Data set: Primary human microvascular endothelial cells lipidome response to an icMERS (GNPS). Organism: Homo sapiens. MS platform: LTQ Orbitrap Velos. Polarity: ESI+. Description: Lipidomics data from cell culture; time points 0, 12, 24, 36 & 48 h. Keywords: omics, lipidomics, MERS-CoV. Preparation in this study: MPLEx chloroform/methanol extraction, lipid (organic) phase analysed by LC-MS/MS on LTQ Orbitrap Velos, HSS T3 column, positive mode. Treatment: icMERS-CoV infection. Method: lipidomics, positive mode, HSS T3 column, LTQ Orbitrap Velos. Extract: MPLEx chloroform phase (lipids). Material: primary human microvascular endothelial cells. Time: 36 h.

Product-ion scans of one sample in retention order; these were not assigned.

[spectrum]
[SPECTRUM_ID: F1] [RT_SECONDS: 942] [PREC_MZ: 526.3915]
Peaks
227.2234|14
385.2975|100
508.4520|23
509.4142|98
517.9826|24

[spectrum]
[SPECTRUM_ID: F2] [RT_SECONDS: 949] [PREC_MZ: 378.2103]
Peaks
97.0970|5
99.1111|8
101.1122|6
109.1481|8
113.0971|6
115.0873|5
123.1314|7
139.0538|4
140.1343|12
147.1726|5
157.1908|5
191.1782|6
193.1151|7
222.1965|4
228.1215|23
234.2258|5
248.1935|8
260.1859|5
277.1287|5
292.3470|6
294.3224|6
304.3286|29
307.2608|5
308.2091|6
316.3043|5
319.1836|5
320.3347|4
321.7841|4
322.3882|10
332.1500|14
333.3043|18
343.3574|4
346.3193|10
360.3007|100
361.2293|62
363.3676|4

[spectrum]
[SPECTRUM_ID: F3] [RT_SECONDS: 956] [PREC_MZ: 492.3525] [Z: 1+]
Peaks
97.0644|5
99.0434|5
133.0849|6
138.0487|19
140.1430|20
209.1500|4
225.1446|17
227.1997|6
276.2058|7
277.2077|5
281.1964|5
289.2118|5
291.1924|14
303.1801|71
321.1909|4
333.2393|8
362.1600|4
363.2729|14
364.2744|10
375.2500|57
379.2673|100
380.2718|84
393.3197|5
405.2455|4

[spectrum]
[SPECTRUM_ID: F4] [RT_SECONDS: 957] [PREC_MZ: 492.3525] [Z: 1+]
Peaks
379.3045|12
380.2644|17
392.7292|7
405.2365|100
447.2715|4
474.3775|13
475.2674|11
483.8817|13

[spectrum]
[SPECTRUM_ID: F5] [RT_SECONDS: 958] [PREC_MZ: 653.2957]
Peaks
541.1769|15
579.2328|9
597.2513|100
635.3207|8

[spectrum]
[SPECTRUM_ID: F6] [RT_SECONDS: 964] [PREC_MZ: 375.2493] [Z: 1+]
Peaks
207.1360|9
259.1429|4
274.1664|5
291.1930|100
318.1797|8
332.2318|4
375.2494|44

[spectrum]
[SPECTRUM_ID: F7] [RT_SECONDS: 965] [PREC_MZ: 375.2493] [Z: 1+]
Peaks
217.1247|5
255.2878|8
259.1564|30
274.2077|62
291.2091|100
292.2393|7
293.2709|9
315.2592|6
317.2497|18
318.2028|19
319.1807|6
331.2771|8
357.2613|28
358.2733|13

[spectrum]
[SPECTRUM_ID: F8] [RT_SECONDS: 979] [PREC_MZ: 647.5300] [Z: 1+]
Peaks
396.3860|5
460.4155|5
508.3839|64
526.4435|8
534.4947|5
535.4120|100
536.4291|4
547.6284|8
600.5499|33
629.5241|15
630.4867|6

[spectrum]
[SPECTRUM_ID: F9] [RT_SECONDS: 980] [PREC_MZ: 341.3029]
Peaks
135.1341|8
151.1198|6
163.1812|5
201.2258|6
219.1428|100
257.1540|4
267.2874|5
268.2815|4
281.3109|7
285.2010|18
313.3704|5
323.2451|50
324.2993|10

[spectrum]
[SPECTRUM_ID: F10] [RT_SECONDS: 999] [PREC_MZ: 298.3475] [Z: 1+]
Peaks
262.2392|2
263.2578|3
270.3176|13
280.2862|25
281.2509|8
298.3490|100

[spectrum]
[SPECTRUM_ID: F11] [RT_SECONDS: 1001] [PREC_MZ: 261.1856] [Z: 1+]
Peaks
135.1713|17
139.1813|8
149.0587|30
151.1658|5
163.1413|14
177.1617|57
187.2324|9
191.1657|64
201.2460|4
203.1787|19
205.1211|34
215.2204|8
217.2519|15
219.2567|9
243.2123|100
244.1417|4

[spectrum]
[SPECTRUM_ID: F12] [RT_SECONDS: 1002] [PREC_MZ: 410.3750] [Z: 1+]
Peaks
123.0928|4
229.2131|4
250.2773|7
253.2362|7
288.1830|8
289.2350|6
312.2557|5
322.3214|5
336.3760|5
350.3003|38
352.3057|34
354.2050|5
364.3967|16
365.3413|12
369.1819|4
374.4566|11
375.2534|6
392.2773|100
393.2723|73

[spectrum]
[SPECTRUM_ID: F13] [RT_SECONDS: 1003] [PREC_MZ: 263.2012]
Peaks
109.1266|6
123.1107|14
135.0910|16
137.0912|5
149.1744|18
151.1350|13
161.1371|8
163.1725|10
165.1357|10
175.1513|38
177.1877|8
179.1349|15
189.1221|12
193.1561|8
205.1558|9
207.1738|11
217.2517|5
245.2202|100

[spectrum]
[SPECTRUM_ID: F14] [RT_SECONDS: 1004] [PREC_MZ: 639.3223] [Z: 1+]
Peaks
133.1007|5
151.0152|4
179.0617|5
181.0255|15
197.0717|6
235.1244|5
243.1500|5
255.2309|8
256.2344|6
271.1447|4
283.1088|5
313.1185|13
331.1287|6
369.1810|100
377.0901|15
387.1920|5
433.1523|22
527.1948|11
555.2617|10
583.2615|22
611.3237|89
621.3105|4
639.3203|43

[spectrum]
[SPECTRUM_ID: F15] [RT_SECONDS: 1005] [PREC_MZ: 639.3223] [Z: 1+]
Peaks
369.1665|11
583.2724|29
611.3584|100
621.4262|7
622.4729|10

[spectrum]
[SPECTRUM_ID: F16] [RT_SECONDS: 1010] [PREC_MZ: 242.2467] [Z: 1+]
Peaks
74.0816|3
123.1228|3
143.1253|3
158.1991|4
172.1996|6
186.1149|4
187.2180|2
189.2227|14
196.2280|4
206.1637|11
207.1836|19
214.1486|5
224.1695|56
225.1049|35
242.2489|100

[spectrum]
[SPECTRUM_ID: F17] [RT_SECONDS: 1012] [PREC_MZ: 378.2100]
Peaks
85.0801|5
97.0883|7
99.1298|8
113.1094|6
115.0865|5
123.0844|6
141.1239|5
147.1317|5
151.1731|5
195.1811|6
224.2667|5
235.2016|5
238.2708|5
248.1479|8
254.2277|6
266.2059|9
276.1697|5
293.3242|5
294.2883|8
302.2861|4
303.3383|6
305.2405|10
308.1332|7
318.2466|14
320.3220|8
322.2080|5
327.7258|14
332.3402|10
333.3273|47
336.2817|8
343.2770|8
346.3078|7
350.1506|12
360.3547|100
361.2415|49
363.1970|6

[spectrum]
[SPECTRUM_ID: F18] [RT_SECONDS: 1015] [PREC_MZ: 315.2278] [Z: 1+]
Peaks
89.0759|6
117.0726|50
121.1049|6
133.1414|12
135.0756|10
137.1300|4
149.0897|28
165.1056|15
177.2051|7
189.1660|8
191.1606|10
193.1631|15
195.2177|7
203.2066|11
209.1181|18
213.2694|6
215.0849|6
217.2357|12
229.1755|5
231.1804|21
233.2243|19
241.2335|9
245.2538|11
255.2209|11
257.2286|14
259.1783|34
269.2957|8
273.2400|9
279.1940|4
287.2108|14
297.1930|100
298.2648|33

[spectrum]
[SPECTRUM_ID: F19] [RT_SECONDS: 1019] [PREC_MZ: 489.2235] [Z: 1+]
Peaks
105.0655|38
111.0476|6
119.1253|25
137.0149|4
157.1373|7
185.1060|6
203.0709|10
207.0986|14
209.1113|17
215.0522|4
229.1454|40
231.1268|6
233.1168|15
247.1195|23
255.3129|5
263.1833|8
265.0997|23
293.0954|76
351.3811|8
369.2072|77
377.2712|15
383.1750|100
433.2323|10
443.4128|5
471.3813|25
472.3081|12

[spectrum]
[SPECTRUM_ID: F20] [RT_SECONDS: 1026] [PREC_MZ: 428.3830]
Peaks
95.0845|29
102.0903|53
109.0998|51
111.1463|31
117.0904|64
149.0590|41
160.0694|28
165.0906|100
209.1144|46
271.1532|94
299.1833|78
357.2491|30
392.3120|32

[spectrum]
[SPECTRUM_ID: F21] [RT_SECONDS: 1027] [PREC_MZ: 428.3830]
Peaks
271.1644|7
285.2182|5
299.2437|9
340.8615|10
365.3030|16
372.3839|5
373.3597|4
383.3208|30
393.2583|13
410.3528|34
411.2774|100
412.0018|4

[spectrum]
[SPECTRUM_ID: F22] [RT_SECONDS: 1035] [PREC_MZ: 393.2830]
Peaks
271.2250|5
337.1581|6
357.3246|4
375.2925|62
376.2434|100

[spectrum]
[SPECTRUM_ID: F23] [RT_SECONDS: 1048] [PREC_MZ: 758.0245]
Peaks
184.2063|9
227.1045|6
255.1604|11
281.1702|28
282.1889|7
340.0328|33
341.3683|4
387.2592|6
423.4374|4
501.3905|5
503.0979|7
570.4650|5
645.4600|16
646.4614|33
658.4658|4
660.1606|7
670.0741|4
671.5372|7
698.4070|9
700.4229|5
705.5560|4
711.9673|7
713.4794|6
721.5632|4
722.5271|55
723.5519|15
739.5582|19
740.5239|100
741.4868|22
742.9354|5
749.2945|9

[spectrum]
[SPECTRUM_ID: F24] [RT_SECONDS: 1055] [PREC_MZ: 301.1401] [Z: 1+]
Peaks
135.0968|5
140.1597|18
149.1616|25
161.1622|5
175.1745|7
179.1522|9
189.1448|17
203.2139|6
205.2177|4
215.1724|4
217.1282|100
227.1310|8
229.2126|4
231.2447|9
240.2540|7
243.1682|14
245.2190|25
259.2806|7
264.0345|11
273.2958|7
283.2687|62
284.2671|5

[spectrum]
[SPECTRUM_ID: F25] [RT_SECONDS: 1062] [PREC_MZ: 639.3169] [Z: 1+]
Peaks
133.1009|4
179.0614|5
181.0255|17
197.0719|6
235.1241|4
243.1502|5
255.2308|5
283.1085|5
313.1187|11
321.0273|5
331.1298|6
369.1812|100
377.0900|14
387.1920|6
433.1526|23
526.1826|6
527.1886|21
555.2623|13
582.2433|9
583.2516|65
611.3240|83
621.3096|5
639.3164|40

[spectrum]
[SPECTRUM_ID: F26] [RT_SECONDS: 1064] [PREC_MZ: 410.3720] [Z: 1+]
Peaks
250.1774|5
288.2511|4
350.3387|18
352.3767|16
365.4197|7
369.0713|10
374.2354|6
392.3513|100
393.3445|26

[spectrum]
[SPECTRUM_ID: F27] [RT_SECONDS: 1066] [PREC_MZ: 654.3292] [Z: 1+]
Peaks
133.0850|10
148.1251|8
165.0068|7
359.3417|8
368.1650|12
369.1806|26
370.1852|40
464.0735|7
525.1788|11
542.1786|20
580.2296|17
581.2430|22
597.2334|19
598.2399|100
636.2885|23
637.3131|13

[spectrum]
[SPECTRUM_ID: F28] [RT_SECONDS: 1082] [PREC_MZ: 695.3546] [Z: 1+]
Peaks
227.2592|4
283.2155|5
608.5278|4
637.4510|5
677.4368|12
678.2693|26
686.6438|100

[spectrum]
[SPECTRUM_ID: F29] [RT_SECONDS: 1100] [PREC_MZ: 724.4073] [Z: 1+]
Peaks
171.1462|13
184.0749|6
227.1313|5
255.1534|6
364.3661|6
533.4347|4
539.5238|5
637.5012|6
638.3011|14
647.1705|4
661.4960|5
664.8727|7
666.1419|12
688.3575|9
689.4653|100
690.6531|8
694.1392|6
695.6916|5
705.5795|5
706.6060|21
707.5103|31
713.0221|5
715.6653|22
716.5981|4

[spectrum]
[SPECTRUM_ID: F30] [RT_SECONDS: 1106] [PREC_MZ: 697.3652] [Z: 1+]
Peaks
323.3936|13
355.2135|5
565.3517|7
582.4261|4
590.9928|58
610.4619|4
637.3373|25
638.5233|8
639.3345|100
669.3884|7
679.5106|11
680.4390|20
688.8444|5

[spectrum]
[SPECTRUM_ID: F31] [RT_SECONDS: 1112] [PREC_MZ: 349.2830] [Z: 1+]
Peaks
97.0303|6
111.0736|6
123.0876|11
133.1097|5
137.0230|8
139.0928|4
149.1763|8
151.1302|9
163.2010|5
165.1309|5
167.0808|5
177.1872|4
195.1162|5
205.2219|7
207.1680|5
209.2201|6
219.0116|5
223.1968|5
251.2277|6
261.1718|5
263.2223|5
265.2733|6
275.2724|7
279.2681|5
289.2246|5
291.2270|21
293.2247|11
303.3267|6
305.3322|4
307.2858|6
313.3382|10
331.3069|100
332.2899|6

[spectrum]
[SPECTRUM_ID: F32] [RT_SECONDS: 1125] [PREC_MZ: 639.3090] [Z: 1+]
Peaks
369.1810|11
393.0849|5
394.0883|8
395.0902|6
526.1820|14
527.1846|30
582.2437|21
583.2468|100
611.3240|10
639.3116|20

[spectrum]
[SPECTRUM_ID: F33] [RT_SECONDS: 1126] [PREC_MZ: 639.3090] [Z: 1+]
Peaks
582.5112|29
583.3022|100
611.3806|15

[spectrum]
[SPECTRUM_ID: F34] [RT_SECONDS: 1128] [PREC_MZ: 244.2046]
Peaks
133.1777|5
153.1100|4
167.1729|15
180.2126|6
187.2038|25
189.1657|9
198.2332|10
199.2475|10
201.1824|5
202.2468|13
203.1582|8
208.2079|4
209.1631|15
215.1270|5
216.1808|4
226.1892|100
227.2200|58
235.7462|6

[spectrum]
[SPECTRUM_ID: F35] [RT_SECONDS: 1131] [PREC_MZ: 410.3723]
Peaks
130.0516|18
288.1914|6
332.1306|4
350.3664|6
351.4168|5
352.3765|36
354.3699|6
364.3128|8
365.3834|12
369.2345|15
374.3669|9
375.3185|7
392.2746|100
393.2414|32
395.3060|4

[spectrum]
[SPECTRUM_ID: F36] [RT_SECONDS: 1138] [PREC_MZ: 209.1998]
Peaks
125.0285|4
135.1274|7
139.1732|11
149.0193|71
153.1804|6
163.1860|6
167.0592|39
191.0812|100

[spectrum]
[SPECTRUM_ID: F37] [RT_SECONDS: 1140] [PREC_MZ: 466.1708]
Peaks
195.0096|4
255.2452|5
353.2325|8
406.3014|5
421.3913|7
430.3440|6
431.3336|12
447.3741|12
448.4380|48
449.3186|100

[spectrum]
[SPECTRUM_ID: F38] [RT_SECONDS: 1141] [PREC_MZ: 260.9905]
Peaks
121.1329|10
135.1487|22
137.1509|9
149.1150|28
163.1330|24
165.1287|10
177.1922|49
187.1523|11
189.2166|6
190.2222|5
191.2021|34
205.1919|48
215.2491|8
217.1476|17
219.2744|10
233.2512|11
243.1990|100
244.0872|9

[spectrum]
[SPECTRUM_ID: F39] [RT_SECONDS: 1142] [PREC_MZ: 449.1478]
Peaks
123.1162|4
255.3065|9
337.2551|7
389.3552|7
391.3226|10
393.0888|31
403.4384|8
413.2705|9
417.2293|4
430.3436|6
431.3762|100
432.3342|9
440.5184|12

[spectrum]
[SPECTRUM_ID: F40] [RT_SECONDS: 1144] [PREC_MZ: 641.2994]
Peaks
369.1794|6
370.1848|16
371.1880|15
434.1555|4
528.1893|11
529.1907|16
584.2505|33
585.2535|100
613.3294|52
623.3155|4
